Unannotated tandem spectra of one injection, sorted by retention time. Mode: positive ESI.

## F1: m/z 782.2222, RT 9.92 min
mass/charge	norm. int.
87.0416	17
99.0796	16
101.0950	9
117.0906	12
157.1205	10
175.1310	13
186.1243	9
325.2161	10
363.9171	17
389.2476	13
409.2656	16
438.2902	22
438.7927	11
447.2958	20
467.3036	12
496.8306	14
505.3326	15
525.3496	11
554.3740	11
563.3738	18
583.4011	10
679.4611	16
737.5039	15
738.5042	11
778.5522	9
779.5226	11
780.5801	18
782.2245	100

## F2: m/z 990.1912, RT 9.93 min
mass/charge	norm. int.
81.0287	1
87.0414	1
115.0746	1
117.0900	4
175.1337	1
186.1253	1
233.1762	2
291.2176	1
331.2335	1
389.2523	1
563.3828	1
677.4406	1
737.4928	1
795.5444	1
853.5911	1
911.6259	1
969.6673	1
986.2010	2
986.7094	2
987.0881	1
987.2065	16
987.4623	1
987.7103	20
988.1049	1
988.2097	9
988.4424	1
988.6866	15
990.1898	100

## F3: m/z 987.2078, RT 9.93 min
mass/charge	norm. int.
81.0283	4
99.0761	3
117.0908	23
175.1328	14
186.1195	4
215.1448	3
233.1762	11
234.1747	4
244.1620	6
255.1546	5
291.2209	7
337.1151	4
371.2420	5
389.2457	4
447.2907	4
487.3152	4
621.4304	4
719.4999	3
737.5062	4
853.5837	4
911.6294	4
969.6934	3
979.2033	4
984.7315	8
985.2446	18
987.2090	100

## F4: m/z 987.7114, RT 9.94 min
mass/charge	norm. int.
81.0297	6
87.0429	3
115.0738	6
117.0894	22
175.1327	15
215.1468	6
233.1743	12
291.2134	7
371.2400	3
389.2446	6
447.2897	4
487.3295	6
505.3413	4
563.3765	4
679.4471	5
737.5078	4
795.5557	6
911.6326	6
965.6725	4
969.6788	5
979.7318	3
984.7203	7
985.2354	7
985.7206	6
985.7437	5
986.1961	11
987.7145	100

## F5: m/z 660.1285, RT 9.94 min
mass/charge	norm. int.
81.0305	35
99.0780	22
101.0945	10
115.0738	12
117.0908	100
157.1030	11
175.1318	34
186.1239	38
215.1415	29
233.1723	35
244.1667	34
247.8279	28
267.1796	19
273.1855	29
291.2122	13
302.7111	13
331.2272	13
379.7336	10
389.2520	21
409.2674	15
429.2789	15
447.2893	11
603.4156	13
657.4409	59
657.6871	10
657.7734	81
658.1069	35
658.4496	13

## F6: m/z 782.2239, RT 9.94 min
mass/charge	norm. int.
87.0432	13
99.0798	18
101.0954	13
117.0903	33
157.1211	12
175.1333	19
305.8723	17
306.2078	13
389.2482	20
409.2685	17
438.2891	19
447.2962	23
467.3105	17
467.8073	12
496.3274	16
505.3424	20
525.3536	12
554.3776	17
563.3756	16
612.4178	18
621.4192	16
679.4667	16
737.5062	25
738.4988	15
779.5156	12
780.2343	12
780.5664	21
782.2240	100

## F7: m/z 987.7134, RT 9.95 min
mass/charge	norm. int.
81.0301	4
99.0808	3
117.0901	17
157.1036	3
157.1215	2
175.1325	12
186.1246	6
233.1740	7
273.1928	4
313.1996	3
349.2642	3
389.2558	4
429.2968	2
487.3249	3
621.4233	4
679.4547	4
737.5334	3
793.5306	2
795.5446	4
853.5938	3
965.6735	2
970.6777	3
979.2059	3
984.7305	11
985.2479	5
985.7385	10
986.2001	11
987.7115	100

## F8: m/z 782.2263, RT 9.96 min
mass/charge	norm. int.
87.0431	14
117.0896	24
175.1329	19
247.8290	11
313.2037	12
389.2521	15
438.2844	17
447.2975	24
467.3115	12
496.3409	17
505.3407	22
525.3556	28
554.3715	14
563.3721	14
583.4006	13
621.4191	20
641.4328	15
679.4601	20
680.4601	14
699.4814	12
737.5106	23
779.5166	17
780.2328	16
780.5649	13
782.2258	100

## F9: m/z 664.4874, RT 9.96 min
mass/charge	norm. int.
81.0305	37
99.0788	21
117.0903	100
175.1323	43
186.1237	55
215.1450	46
233.1754	45
244.1655	41
247.8296	29
267.1806	27
273.1851	27
291.2179	16
313.2005	21
331.2214	17
447.2946	19
505.3358	15
563.3771	18
660.4642	18
661.4460	20

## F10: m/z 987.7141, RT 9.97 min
mass/charge	norm. int.
87.0437	9
99.0788	3
115.0745	3
117.0891	13
175.1323	18
186.1217	3
215.1488	3
233.1738	8
244.1638	4
291.2121	2
371.2368	3
429.2819	4
445.2751	2
447.2910	3
505.3356	3
563.3826	3
621.4113	3
679.4550	3
853.5878	4
911.6230	3
912.6365	2
965.6602	3
979.1886	4
984.7241	11
985.2438	8
985.7339	9
986.1868	16
987.7133	100

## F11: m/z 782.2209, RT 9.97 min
mass/charge	norm. int.
87.0428	17
99.0795	29
117.0901	23
157.1196	11
175.1327	14
186.1216	11
215.1446	12
233.1754	11
244.1696	11
273.1873	11
306.2064	11
363.9142	13
389.2437	11
438.2894	14
447.2927	19
467.3086	20
496.3341	15
505.3317	15
525.3514	20
554.3742	17
563.3775	16
612.4118	16
621.4206	18
679.4625	18
737.5008	28
780.2359	16
780.5740	14
782.2228	100

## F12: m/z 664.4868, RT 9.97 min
mass/charge	norm. int.
81.0295	40
117.0903	100
175.1328	71
186.1232	66
215.1454	41
233.1743	30
244.1653	25
247.8297	37
267.1771	22
273.1843	28
305.8684	30
325.2254	20
331.2218	18
371.2418	19
389.2494	22
505.3341	16
621.4186	17
661.4562	23

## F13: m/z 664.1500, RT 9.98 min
mass/charge	norm. int.
81.0299	33
99.0782	16
115.0745	18
117.0902	100
175.1328	39
186.1233	48
215.1457	39
233.1717	35
244.1655	42
247.8293	18
267.1793	32
273.1892	30
286.8591	16
302.2086	23
305.8694	20
313.1993	15
325.2192	22
389.2519	27
447.2966	20
505.3335	19
563.3779	16
621.4129	17
661.4537	16

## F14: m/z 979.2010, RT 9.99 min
mass/charge	norm. int.
87.0425	23
99.0798	16
101.0963	20
115.0727	15
117.0901	99
157.1225	9
159.1363	14
175.1318	85
186.1255	23
215.1449	26
233.1732	52
244.1633	32
273.1885	21
291.2135	16
302.2088	15
313.1994	11
331.2260	19
447.2989	11
505.3507	12
621.4204	15
719.4892	9
795.5366	13
853.5911	10
974.6646	36
975.1682	100
975.6625	70
976.1707	35
976.6756	16

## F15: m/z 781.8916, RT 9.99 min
mass/charge	norm. int.
87.0434	21
99.0792	23
101.0933	19
117.0885	35
233.1748	20
325.2193	32
389.2570	32
409.2660	23
409.7682	17
438.2910	19
438.7900	28
447.2897	50
467.3133	38
496.3334	25
505.3383	30
525.3507	26
554.3680	17
563.3723	22
583.3892	25
612.9171	18
621.4233	23
679.4641	49
737.5028	38
779.5171	24
780.2291	18
781.8840	100

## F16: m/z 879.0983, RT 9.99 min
mass/charge	norm. int.
81.0308	3
87.0428	5
99.0665	2
99.0782	3
157.1246	7
314.1953	2
337.1048	2
412.2776	2
417.2646	2
783.8746	2
827.0709	3
855.5948	6
856.0891	9
856.6144	2
857.5582	3
857.6095	2
858.0927	2
874.2629	2
874.5996	3
875.1138	2
875.5980	3
876.1136	28
876.5151	2
876.6160	19
876.8008	2
877.1218	14
877.4442	2
879.0994	100

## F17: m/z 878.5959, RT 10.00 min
mass/charge	norm. int.
81.0292	3
99.0784	7
115.0719	2
117.0913	2
157.1219	7
158.1274	3
175.1310	3
206.1378	4
215.1638	3
217.1053	2
264.1893	2
371.2400	2
429.2822	2
487.3250	2
855.5866	7
856.0917	5
856.5837	4
858.0779	2
874.6221	7
875.0965	6
875.2532	2
875.5205	2
875.6005	3
875.6672	2
876.1212	38
876.6207	33
876.9765	2
878.5959	100

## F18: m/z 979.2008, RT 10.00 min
mass/charge	norm. int.
81.0298	13
87.0423	31
99.0781	19
101.0936	16
115.0756	16
117.0899	100
157.1017	15
157.1187	12
175.1317	91
186.1248	32
215.1452	31
233.1724	59
244.1662	42
261.1695	12
270.7086	13
273.1872	20
291.2136	17
302.2090	19
331.2199	12
389.2601	15
407.2968	16
447.2843	12
737.5073	18
795.5322	14
974.6649	42
975.1649	90
975.6694	52
976.1796	23

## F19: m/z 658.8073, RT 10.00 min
mass/charge	norm. int.
81.0302	40
87.0424	21
99.0797	18
101.0961	10
115.0744	9
117.0899	100
157.1030	9
175.1316	35
186.1221	26
215.1459	24
233.1739	29
244.1653	31
247.8294	22
248.1662	9
267.1754	18
273.1846	33
302.2082	10
313.1971	10
331.2252	12
380.7515	9
409.2626	10
438.2871	11
447.2904	12
467.3076	13
505.3309	9
603.4044	10
613.5622	9
621.4138	9

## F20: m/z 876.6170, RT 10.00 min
mass/charge	norm. int.
81.0314	11
81.0671	7
87.0425	8
99.0800	18
117.0916	9
157.1204	29
215.1630	8
235.1593	6
337.1032	7
353.2292	12
369.2202	5
371.2385	6
409.2412	8
553.8652	6
668.1287	6
850.0862	9
855.5925	15
856.1069	20
856.5837	13
872.5607	15
873.0798	32
873.6055	92
873.7084	6
874.0181	6
874.1020	58
874.6052	44
875.1098	22
876.6262	100

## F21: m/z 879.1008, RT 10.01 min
mass/charge	norm. int.
81.0285	3
87.0427	2
99.0797	4
117.0884	2
157.1213	10
206.1405	2
235.1611	3
264.1740	3
293.2071	3
331.2478	2
365.1345	2
387.2424	2
545.3651	2
622.4244	2
667.4952	2
826.5615	3
855.5925	10
856.0922	5
856.6115	4
875.1011	3
875.6628	4
876.1234	35
876.2898	2
876.6235	39
877.1290	26
877.3260	2
877.3979	3
879.1014	100

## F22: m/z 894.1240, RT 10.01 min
mass/charge	norm. int.
81.0318	4
87.0431	7
99.0781	7
130.0589	3
145.0918	4
157.1201	6
293.2044	3
337.1060	4
429.3038	2
447.2912	2
485.3155	3
667.4656	5
667.7917	3
680.4572	3
731.1644	2
784.2155	5
784.5441	3
822.5984	2
841.5961	3
841.9110	3
842.2339	2
872.5948	3
891.0684	3
891.1445	18
891.6482	18
892.1485	10
892.6110	6
894.1250	100

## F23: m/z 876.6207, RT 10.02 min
mass/charge	norm. int.
99.0792	24
117.0890	11
157.1244	24
177.1158	11
206.1226	9
215.1232	12
267.8570	11
290.7267	11
411.2779	13
486.3161	10
554.3659	10
559.5211	9
582.3831	9
719.5047	9
783.8806	12
834.5644	10
855.5872	25
856.0925	47
856.5845	35
872.5946	27
873.0900	41
873.1989	15
873.6028	100
874.1101	55
874.6112	50
875.0452	10
875.1068	11
876.6239	82

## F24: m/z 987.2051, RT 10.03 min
mass/charge	norm. int.
81.0299	3
87.0429	14
99.0791	4
117.0903	13
175.1325	10
186.1242	3
203.1286	3
233.1764	4
313.1990	3
371.2361	3
389.2528	3
487.3226	4
505.3335	3
563.3765	3
621.4167	4
679.4590	3
737.5086	5
795.5461	6
853.5869	5
911.6332	5
965.6625	9
966.1649	9
966.6696	5
983.7100	7
984.2166	9
984.7358	10
985.2364	14
987.2095	100

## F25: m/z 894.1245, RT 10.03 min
mass/charge	norm. int.
81.0328	4
87.0415	2
99.0823	2
157.1207	6
175.1319	2
206.1418	3
264.1813	2
268.1819	2
291.2218	1
371.2444	3
380.2649	1
487.3290	2
777.5375	2
783.8688	2
784.2062	3
795.5334	2
827.2399	1
841.6023	2
841.9302	2
842.2552	4
872.5989	3
890.3099	2
890.6437	2
890.9622	2
891.1494	20
891.6517	13
892.1521	11
894.1249	100

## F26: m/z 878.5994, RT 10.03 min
mass/charge	norm. int.
99.0757	5
100.0802	3
115.0713	2
117.0889	4
157.1227	13
158.1237	2
175.1322	4
206.1465	3
233.2017	3
264.1740	4
348.7668	2
561.3647	3
737.5048	2
827.0801	3
834.5787	3
835.0707	2
855.5924	9
856.1097	11
856.6165	4
857.6149	3
874.1253	5
874.6138	13
875.1000	5
875.6133	3
876.1249	30
876.6224	39
876.7308	3
878.6010	100

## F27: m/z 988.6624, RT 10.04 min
mass/charge	norm. int.
87.0427	11
99.0793	2
115.0741	2
117.0898	5
175.1319	5
186.1236	2
233.1755	5
291.2148	2
447.2950	3
563.3719	2
621.4047	2
679.4624	3
737.4955	2
795.5455	2
853.5822	2
911.6277	2
965.6663	6
966.1640	7
966.6688	5
967.1734	2
969.6776	2
984.2080	2
984.7245	5
985.2322	5
985.7419	3
986.1852	29
986.6873	36
988.6643	100

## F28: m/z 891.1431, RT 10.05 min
mass/charge	norm. int.
81.0294	9
99.0790	20
115.0760	11
117.0900	17
157.1214	52
215.1603	10
235.1571	8
293.2029	6
429.2837	10
430.2930	9
452.7648	5
487.3458	7
714.5643	7
719.4906	5
783.8834	7
793.5257	6
806.5060	6
817.5312	6
841.9360	6
872.5936	7
873.1017	11
874.0969	6
883.1224	6
887.6769	9
888.1231	7
888.6415	10
889.1642	15
891.1470	100

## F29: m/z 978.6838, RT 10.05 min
mass/charge	norm. int.
81.0302	16
87.0425	88
99.0785	24
101.0954	16
115.0746	21
117.0896	100
157.1222	17
175.1319	71
203.1284	26
215.1428	29
233.1755	34
244.1656	27
258.1641	21
261.1677	16
273.1874	21
291.2159	22
302.2083	28
302.7063	16
331.2274	20
360.7561	19
389.2557	21
447.2922	20
737.5032	17
795.5438	17
893.6248	23
974.6699	24
975.1727	30
975.6829	19

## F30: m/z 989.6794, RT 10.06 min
mass/charge	norm. int.
81.0307	1
87.0424	4
88.0462	1
99.0790	1
117.0906	2
175.1329	2
233.1733	1
302.2111	1
331.2060	1
447.2894	1
505.3409	1
563.3816	1
621.4105	1
679.4643	1
737.5002	1
795.5541	1
853.5837	1
965.6582	2
966.1639	2
966.6603	1
967.1541	1
978.6949	1
985.7327	2
986.1838	12
986.6870	14
987.2035	23
987.7122	21
989.6849	100

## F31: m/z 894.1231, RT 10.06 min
mass/charge	norm. int.
81.0281	1
87.0402	1
99.0802	4
115.0774	1
157.1210	6
177.1218	1
206.1355	3
215.1565	1
215.1774	1
233.1743	1
244.1722	2
292.0091	1
293.2076	1
337.0975	1
371.2415	2
429.2819	1
564.3768	1
667.7901	1
841.5857	2
841.9117	2
872.6118	3
873.1138	1
883.6376	1
890.8249	1
891.1439	20
891.6449	22
892.1472	8
894.1216	100

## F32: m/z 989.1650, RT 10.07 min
mass/charge	norm. int.
81.0303	2
87.0425	10
101.0932	2
117.0902	5
175.1311	4
203.1282	3
233.1747	2
447.2952	3
505.3347	2
563.3797	2
621.4183	2
679.4623	2
737.4945	3
795.5377	3
853.5922	3
965.6572	5
966.1678	3
966.6638	3
967.1576	2
967.6590	2
969.6732	2
985.2288	4
985.6792	2
985.7336	2
986.1862	23
986.6896	27
987.2033	41
989.1656	100

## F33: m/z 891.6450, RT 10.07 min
mass/charge	norm. int.
81.0285	16
87.0408	9
99.0787	25
115.0735	9
117.0897	13
157.1229	47
158.1250	8
175.1351	6
197.1120	6
206.1419	10
215.1664	11
264.1827	5
265.1972	6
273.2092	6
353.2282	6
371.2425	6
429.2861	9
469.3102	6
587.5563	5
841.5670	5
842.2565	5
873.1015	7
873.5541	5
882.6452	5
888.6172	7
888.6555	6
889.1680	15
891.6442	100

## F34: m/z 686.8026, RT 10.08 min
mass/charge	norm. int.
99.0844	5
117.0904	5
159.1372	8
175.1339	10
186.1242	9
215.1458	13
233.1787	8
247.8280	4
313.2035	4
603.4218	4
621.4113	4
666.7720	5
667.4544	12
667.7804	8
668.1169	7
668.8201	4
683.5552	4
683.9414	4
684.4537	6
684.8027	9
685.1581	6
686.8074	100

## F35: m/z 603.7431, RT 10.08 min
mass/charge	norm. int.
81.0312	11
157.1215	6
177.1190	8
186.1084	5
201.1295	4
206.1401	11
215.1658	6
240.9948	4
241.8221	5
264.1850	6
273.2030	4
299.8699	5
322.2238	6
337.1053	4
343.8909	4
371.2423	5
487.3140	4
552.0380	4
584.6104	4
599.6008	4
600.4221	7
600.5252	6
601.0046	5
601.4869	22
601.5392	16
601.7430	6
603.7444	100

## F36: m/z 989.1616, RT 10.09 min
mass/charge	norm. int.
87.0426	8
99.0790	4
117.0905	5
175.1319	5
203.1264	3
233.1732	3
389.2568	2
447.2923	3
563.3730	2
621.4180	3
679.4525	2
737.4935	3
738.5041	2
853.5882	3
911.6244	2
965.6629	6
966.1572	6
966.6675	3
969.6677	2
978.7040	2
979.1917	2
985.2309	3
985.7363	3
986.1829	27
986.6858	30
987.2044	49
987.6014	2
989.1633	100

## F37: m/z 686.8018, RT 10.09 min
mass/charge	norm. int.
81.0289	5
115.0781	9
117.0894	9
157.1204	5
175.1371	11
186.1245	8
215.1427	8
233.1724	9
273.1925	7
291.2112	4
331.2207	5
380.2427	4
487.3187	5
621.4296	6
639.0491	4
643.4473	5
667.4539	11
668.1164	5
679.4689	6
683.5203	5
684.4645	8
685.1491	10
686.8026	100

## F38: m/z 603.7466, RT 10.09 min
mass/charge	norm. int.
81.0291	4
157.1208	11
186.1231	4
206.1379	14
215.1658	3
261.1711	8
319.2294	4
409.2801	5
477.1554	3
562.9879	4
565.3402	4
585.4327	4
600.4277	4
600.4943	5
600.5383	4
601.4030	5
601.5071	13
603.7454	100

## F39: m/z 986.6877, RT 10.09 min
mass/charge	norm. int.
87.0424	52
99.0794	26
117.0896	17
157.1206	9
175.1323	18
203.1290	12
233.1742	17
255.1570	9
313.1981	11
389.2538	9
447.2940	10
505.3358	13
563.3782	13
621.4154	12
679.4519	10
680.4630	9
737.4990	21
795.5336	15
853.5799	10
911.6226	13
965.6615	31
966.1552	28
966.6620	15
969.6586	11
983.7010	15
984.2054	21
984.7181	19
986.6849	100

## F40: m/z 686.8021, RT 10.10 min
mass/charge	norm. int.
81.0312	5
101.0961	3
117.0883	11
118.0942	3
175.1339	12
184.8947	3
186.1242	4
215.1461	8
233.1785	8
267.1784	4
291.2157	4
344.2328	3
429.2832	5
524.8490	3
641.7146	3
667.4641	6
667.7930	10
679.4534	3
684.8094	7
685.1577	10
686.8028	100

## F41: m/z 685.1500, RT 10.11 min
mass/charge	norm. int.
81.0291	25
117.0889	100
157.1177	27
175.1328	90
186.1228	48
215.1424	28
234.1781	26
244.1677	55
247.8340	22
248.1567	24
267.1736	23
273.1838	24
286.8619	33
302.2044	26
313.1976	24
325.2152	31
487.3283	22
603.4020	21
621.4118	35
667.7947	48
679.4634	22
680.1400	21
683.4342	31
683.4770	20
685.1581	87

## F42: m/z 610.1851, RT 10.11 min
mass/charge	norm. int.
87.0436	15
88.0421	11
149.0428	26
165.8282	10
167.0514	32
169.0514	10
239.0948	53
240.0907	20
241.0918	14
266.3262	9
283.0247	9
283.2645	19
285.0057	49
299.0563	49
301.0583	23
344.9789	11
355.0649	100
356.0644	47
357.0666	29
374.0798	14
400.9962	14
416.0337	12
580.1384	11
596.1700	11
607.4005	13
607.5255	17
607.5759	16
610.1828	80

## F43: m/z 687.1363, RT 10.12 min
mass/charge	norm. int.
81.0276	3
87.0429	5
117.0884	11
175.1304	8
186.1241	7
215.1503	3
247.8331	3
248.1617	5
267.1804	4
291.2161	3
302.2002	4
325.2256	7
360.2464	3
409.2517	3
447.2906	3
667.4535	4
667.7853	4
668.1197	3
679.4749	4
683.4717	3
684.4631	4
684.8105	3
685.1475	9
685.3554	3
685.4327	25
685.6121	3
687.1346	100

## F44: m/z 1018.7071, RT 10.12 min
mass/charge	norm. int.
81.0291	2
87.0475	2
115.0739	4
117.0896	4
175.1302	3
186.1242	3
233.1731	4
313.1932	3
387.2318	2
389.2444	2
661.4585	3
737.5071	2
783.1031	2
784.2155	2
795.5403	2
853.5892	2
871.5067	2
911.6316	2
989.6884	7
990.1880	3
1008.2286	2
1014.7558	2
1015.2244	5
1015.7230	7
1016.2333	15
1016.7313	17
1017.1287	2
1018.7089	100

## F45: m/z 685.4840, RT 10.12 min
mass/charge	norm. int.
81.0295	51
115.0753	37
117.0892	100
175.1304	50
186.1234	49
215.1427	53
233.1774	39
244.1625	36
247.8329	27
248.1616	32
267.8398	21
273.1887	37
291.2223	27
337.1000	25
437.2950	23
445.2893	22
447.2929	25
561.3640	30
621.4139	31
667.4468	33
682.7991	24
683.4681	39
685.4904	79

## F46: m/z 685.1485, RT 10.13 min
mass/charge	norm. int.
81.0298	52
87.0423	33
99.0787	26
115.0740	27
117.0886	62
175.1298	42
215.1449	36
233.1706	47
244.1665	41
247.8314	26
291.2099	24
302.2088	36
305.8730	35
371.2392	36
447.2922	23
667.4609	25
679.4659	24
685.1502	100

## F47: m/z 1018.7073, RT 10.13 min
mass/charge	norm. int.
81.0283	3
115.0729	3
117.0888	4
118.0934	1
175.1342	4
233.1744	3
291.2203	2
295.9609	1
337.0863	1
545.3702	2
563.3533	1
738.5121	1
932.1398	1
989.2578	2
989.6884	4
990.1683	1
990.2036	2
1014.7355	2
1015.2245	4
1015.5104	1
1015.7199	6
1015.7746	2
1016.1379	2
1016.2296	20
1016.3591	2
1016.7337	25
1017.0999	2
1018.7061	100

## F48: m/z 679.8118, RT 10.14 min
mass/charge	norm. int.
81.0293	20
99.0810	8
101.0693	7
117.0904	28
175.1309	25
215.1434	19
233.1740	12
244.1589	12
247.8303	10
337.1031	52
338.1027	7
365.1343	100
366.1403	19
367.1396	9
371.2428	6
429.2806	7
487.3247	9
545.3646	6
607.3879	10
631.4047	6
663.4496	14
676.4337	9
676.7869	45
677.1232	79
677.4122	42
677.4514	44
677.7951	11
678.1211	14

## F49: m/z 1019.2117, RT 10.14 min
mass/charge	norm. int.
87.0426	3
115.0760	2
117.0892	5
175.1359	4
186.1245	4
215.1404	1
233.1729	1
291.2179	3
331.2066	1
503.3274	1
735.4786	1
851.5659	1
861.5870	1
969.6737	1
989.6817	2
990.1897	2
1014.8736	1
1015.2234	7
1015.5503	1
1015.7182	6
1016.1434	3
1016.2318	21
1016.7319	25
1017.2371	16
1017.3885	1
1017.5588	2
1017.6988	29
1019.2134	100

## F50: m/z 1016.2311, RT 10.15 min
mass/charge	norm. int.
81.0288	16
87.0425	10
117.0878	22
133.0874	8
175.1319	34
186.1227	7
233.1721	29
234.1789	8
256.1632	6
291.2212	6
365.1291	7
447.2976	8
661.4501	8
736.4818	6
911.6240	7
951.6834	6
969.6833	6
990.1903	6
1009.6044	8
1012.1741	7
1012.7354	6
1013.1799	6
1013.2424	6
1013.4828	7
1013.6769	7
1013.7395	7
1014.2711	15
1016.2380	100

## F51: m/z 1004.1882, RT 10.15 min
mass/charge	norm. int.
81.0295	3
87.0451	5
115.0775	3
117.0889	12
175.1302	10
200.1198	4
233.1775	7
235.1596	5
244.1534	3
261.1620	4
271.2105	3
291.2206	3
302.2083	3
330.2202	3
337.1075	6
386.7949	4
592.9344	3
685.4406	5
686.4525	5
835.5746	3
981.1891	6
981.6885	5
982.1774	4
1000.2119	3
1001.2130	18
1001.7072	19
1002.2128	10
1004.1871	100

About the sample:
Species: Homo sapiens
Acquired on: maXis
Run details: material: feces
Dataset: Danone fermentation study
Repository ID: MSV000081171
